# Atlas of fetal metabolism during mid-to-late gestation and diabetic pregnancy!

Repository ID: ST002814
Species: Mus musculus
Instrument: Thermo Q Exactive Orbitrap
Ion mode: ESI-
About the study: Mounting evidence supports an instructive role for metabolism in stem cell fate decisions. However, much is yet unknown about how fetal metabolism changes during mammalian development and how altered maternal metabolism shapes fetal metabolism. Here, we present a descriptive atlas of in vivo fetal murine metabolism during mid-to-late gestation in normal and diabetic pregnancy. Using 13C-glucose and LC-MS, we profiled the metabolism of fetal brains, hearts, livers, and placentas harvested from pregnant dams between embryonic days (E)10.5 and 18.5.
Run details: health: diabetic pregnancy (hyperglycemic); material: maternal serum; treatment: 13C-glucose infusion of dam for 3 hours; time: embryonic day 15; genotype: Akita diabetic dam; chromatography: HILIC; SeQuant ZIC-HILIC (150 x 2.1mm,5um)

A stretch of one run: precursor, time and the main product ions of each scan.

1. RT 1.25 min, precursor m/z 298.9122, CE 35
**Minor (≤ 15 %)** 111.9675	166.0531	232.9240	259.1057
**Intermediate (15–50 %)** 214.9141	298.9128
**Dominant (> 50 %)** 280.9019

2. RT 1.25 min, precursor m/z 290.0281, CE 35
**Minor (≤ 15 %)** 52.6301	59.6634	68.7702	72.1968	91.2402	98.6685	140.7747	148.7753	165.5035	210.2989	285.0204
**Dominant (> 50 %)** 166.0528

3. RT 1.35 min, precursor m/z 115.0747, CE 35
**Minor (≤ 15 %)** 59.0123	68.9941	71.0486	106.9397
**Intermediate (15–50 %)** 115.0749
**Dominant (> 50 %)** 71.0122

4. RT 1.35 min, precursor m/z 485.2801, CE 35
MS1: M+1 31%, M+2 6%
**Minor (≤ 15 %)** 53.9185	53.9214	469.2474
**Dominant (> 50 %)** 485.2801

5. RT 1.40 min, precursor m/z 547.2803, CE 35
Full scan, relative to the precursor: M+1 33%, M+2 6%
**Minor (≤ 15 %)** 53.9184	53.9213
**Dominant (> 50 %)** 485.2800

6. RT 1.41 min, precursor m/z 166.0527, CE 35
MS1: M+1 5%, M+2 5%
**Minor (≤ 15 %)** 68.9942	79.9761	80.9636	122.0311
**Intermediate (15–50 %)** 79.9557
**Dominant (> 50 %)** 166.0526

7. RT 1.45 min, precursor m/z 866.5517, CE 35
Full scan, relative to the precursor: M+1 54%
**Minor (≤ 15 %)** 71.0122	78.9574	99.0070	107.0848	122.9835	124.9992	147.1163	152.9942	163.0147	168.0416	179.0098	181.0255	182.0574	224.0683	229.1945	283.2418	327.2318
**Dominant (> 50 %)** 255.2316

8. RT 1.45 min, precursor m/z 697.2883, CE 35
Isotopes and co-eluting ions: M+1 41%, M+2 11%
**Minor (≤ 15 %)** 78.9574	99.0071	297.1247	367.1661
**Dominant (> 50 %)** 60.9916

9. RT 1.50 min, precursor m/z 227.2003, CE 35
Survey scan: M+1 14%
**Minor (≤ 15 %)** 227.1042	227.2379	227.2837
**Dominant (> 50 %)** 227.2003

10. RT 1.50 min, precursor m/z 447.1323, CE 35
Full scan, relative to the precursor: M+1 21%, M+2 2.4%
**Minor (≤ 15 %)** 78.9574	148.9993	158.9236	179.0097	347.0793	417.1212
**Dominant (> 50 %)** 447.1319

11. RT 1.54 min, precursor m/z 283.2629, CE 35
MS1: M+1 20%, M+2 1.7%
**Minor (≤ 15 %)** 283.1324	283.1999
**Dominant (> 50 %)** 283.2629

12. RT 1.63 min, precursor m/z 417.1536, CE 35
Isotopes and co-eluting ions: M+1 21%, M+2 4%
**Minor (≤ 15 %)** 91.0536	134.9990	135.0650	135.0820	151.0386
**Dominant (> 50 %)** 135.0434

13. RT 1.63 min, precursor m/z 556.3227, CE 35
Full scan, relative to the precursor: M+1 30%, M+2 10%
**Minor (≤ 15 %)** 96.9679	110.9836	111.9551	136.9991	151.0149	163.0149	171.0046	179.0097	180.0175	238.0839	409.2340	419.2545	435.2497	464.2758
**Intermediate (15–50 %)** 78.9574	124.9992
**Dominant (> 50 %)** 152.9941	255.2316

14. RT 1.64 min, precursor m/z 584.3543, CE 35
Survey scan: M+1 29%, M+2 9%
**Minor (≤ 15 %)** 96.9679	99.0071	110.9837	111.9550	136.9991	151.0149	163.0149	171.0046	179.0098	180.0176	238.0836	437.2654	463.2805	492.3075
**Intermediate (15–50 %)** 78.9574	124.9992
**Dominant (> 50 %)** 152.9942	283.2629

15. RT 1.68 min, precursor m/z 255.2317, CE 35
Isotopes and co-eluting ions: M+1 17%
**Minor (≤ 15 %)** 255.1090	255.1865	255.2895
**Dominant (> 50 %)** 255.2317

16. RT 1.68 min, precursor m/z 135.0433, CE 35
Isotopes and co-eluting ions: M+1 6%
**Minor (≤ 15 %)** 92.0568	93.0716	107.0485	108.0200	109.9407
**Intermediate (15–50 %)** 91.0537
**Dominant (> 50 %)** 135.0434

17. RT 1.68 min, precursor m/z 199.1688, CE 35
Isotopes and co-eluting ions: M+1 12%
**Minor (≤ 15 %)** 58.9924	68.9941	79.9557	99.0070	120.0521	128.9952	146.9861	170.1172
**Intermediate (15–50 %)** 119.0486
**Dominant (> 50 %)** 199.1688

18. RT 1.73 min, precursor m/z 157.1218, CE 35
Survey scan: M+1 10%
**Minor (≤ 15 %)** 157.0650	157.0763	157.0952	157.1720
**Dominant (> 50 %)** 157.1218

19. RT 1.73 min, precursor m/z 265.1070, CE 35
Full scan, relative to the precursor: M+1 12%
**Minor (≤ 15 %)** 57.0330	71.0123	72.9915	78.9574	79.0173	87.0436	119.0485	149.0595	155.0697	169.0628	177.0546	221.1532	247.1330
**Intermediate (15–50 %)** 69.0330	96.9584	97.0278
**Dominant (> 50 %)** 59.0123	85.0279

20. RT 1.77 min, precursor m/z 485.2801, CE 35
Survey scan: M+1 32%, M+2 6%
**Minor (≤ 15 %)** 53.9184	53.9213	469.2475
**Dominant (> 50 %)** 485.2802

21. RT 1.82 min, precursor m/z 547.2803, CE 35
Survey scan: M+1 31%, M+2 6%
**Minor (≤ 15 %)** 53.9183	53.9213	485.4236
**Dominant (> 50 %)** 485.2801

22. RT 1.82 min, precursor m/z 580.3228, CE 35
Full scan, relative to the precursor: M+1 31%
**Minor (≤ 15 %)** 96.9679	110.9836	111.9552	136.9991	151.0149	163.0150	171.0048	179.0097	180.0176	181.0255	221.1535	238.0837	293.2472	433.2339
**Intermediate (15–50 %)** 78.9574	124.9992
**Dominant (> 50 %)** 152.9942	279.2316

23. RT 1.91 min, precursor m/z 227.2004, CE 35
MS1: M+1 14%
**Minor (≤ 15 %)** 209.1646
**Dominant (> 50 %)** 227.2003

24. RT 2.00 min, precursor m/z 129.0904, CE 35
**Intermediate (15–50 %)** 58.9923	68.9941	101.0594
**Dominant (> 50 %)** 129.0904

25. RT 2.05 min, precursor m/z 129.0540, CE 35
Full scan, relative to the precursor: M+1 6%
**Minor (≤ 15 %)** 70.1026
**Intermediate (15–50 %)** 58.9922	68.9942
**Dominant (> 50 %)** 129.0540

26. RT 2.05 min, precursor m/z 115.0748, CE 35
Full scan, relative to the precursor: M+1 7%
**Minor (≤ 15 %)** 71.0123	81.3091	85.3179	92.9561	97.6136
**Dominant (> 50 %)** 115.0748

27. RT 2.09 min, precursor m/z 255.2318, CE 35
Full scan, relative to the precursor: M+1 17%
**Minor (≤ 15 %)** 255.1263	255.1866	255.2892
**Dominant (> 50 %)** 255.2315

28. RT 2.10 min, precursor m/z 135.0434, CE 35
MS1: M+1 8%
**Minor (≤ 15 %)** 55.0631	57.0206	92.0569	103.0378	104.9316	107.0485	108.0201	118.0361	123.9586
**Dominant (> 50 %)** 91.0537	135.0434

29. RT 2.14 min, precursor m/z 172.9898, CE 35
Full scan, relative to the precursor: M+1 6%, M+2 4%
**Minor (≤ 15 %)** 79.9556	93.0062	93.0566	94.0362
**Dominant (> 50 %)** 93.0329	172.9897

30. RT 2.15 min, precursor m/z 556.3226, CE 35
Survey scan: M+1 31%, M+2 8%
**Minor (≤ 15 %)** 96.9679	110.9836	111.9550	136.9991	151.0149	163.0148	167.0097	171.0047	179.0098	180.0176	238.0838	409.2339	435.2495	464.2755
**Intermediate (15–50 %)** 78.9574	124.9992
**Dominant (> 50 %)** 152.9942	255.2316
